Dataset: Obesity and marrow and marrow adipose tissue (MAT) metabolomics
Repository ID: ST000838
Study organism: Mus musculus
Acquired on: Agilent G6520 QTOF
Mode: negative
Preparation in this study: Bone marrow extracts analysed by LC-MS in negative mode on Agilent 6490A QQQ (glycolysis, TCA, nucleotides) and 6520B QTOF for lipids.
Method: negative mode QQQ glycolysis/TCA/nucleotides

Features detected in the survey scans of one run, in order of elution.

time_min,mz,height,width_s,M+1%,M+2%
14.24,341.032,1.3e3,11,-,-
14.25,753.383,7.9e2,81,-,-
14.27,673.348,1.2e3,96,-,-
14.27,326.026,1.1e3,10,-,-
14.27,348.094,8.1e2,10,-,-
14.27,390.128,8.0e2,5,-,-
14.29,579.326,7.7e2,21,-,-
14.30,530.312,1.4e3,39,-,-
14.30,474.249,1.2e3,15,-,-
14.30,281.250,1.0e3,10,-,-
14.30,418.231,9.8e2,13,-,-
14.30,623.324,9.1e2,32,-,-
14.30,447.265,8.6e2,8,-,-
14.30,346.101,7.9e2,10,-,-
14.32,253.013,1.4e3,7,-,-
14.32,462.266,1.1e3,7,-,-
14.32,543.283,9.5e2,8,-,-
14.32,623.327,9.0e2,9,-,-
14.32,581.364,8.4e2,45,-,-
14.32,765.353,7.5e2,9,-,-
14.34,502.266,1.5e3,110,-,-
14.34,416.271,1.2e3,101,-,-
14.34,663.353,1.1e3,136,-,-
14.34,458.230,1.1e3,6,-,-
14.35,212.931,1.6e3,207,-,-
14.35,299.823,1.2e3,63,-,-
14.35,475.292,1.1e3,14,-,-
14.35,259.818,9.0e2,44,-,-
14.35,622.330,8.9e2,33,-,-
14.35,156.947,8.4e2,16,-,-
14.35,193.059,7.6e2,10,-,-
14.37,699.354,1.0e3,22,-,-
14.39,446.238,1.3e3,25,-,-
14.39,389.121,1.3e3,8,-,-
14.40,195.036,1.2e3,37,-,-
14.40,419.216,1.1e3,63,-,-
14.40,328.962,8.6e2,32,-,-
14.40,346.094,7.9e2,30,-,-
14.42,472.251,1.6e3,72,-,-
14.42,531.295,1.2e3,26,-,-
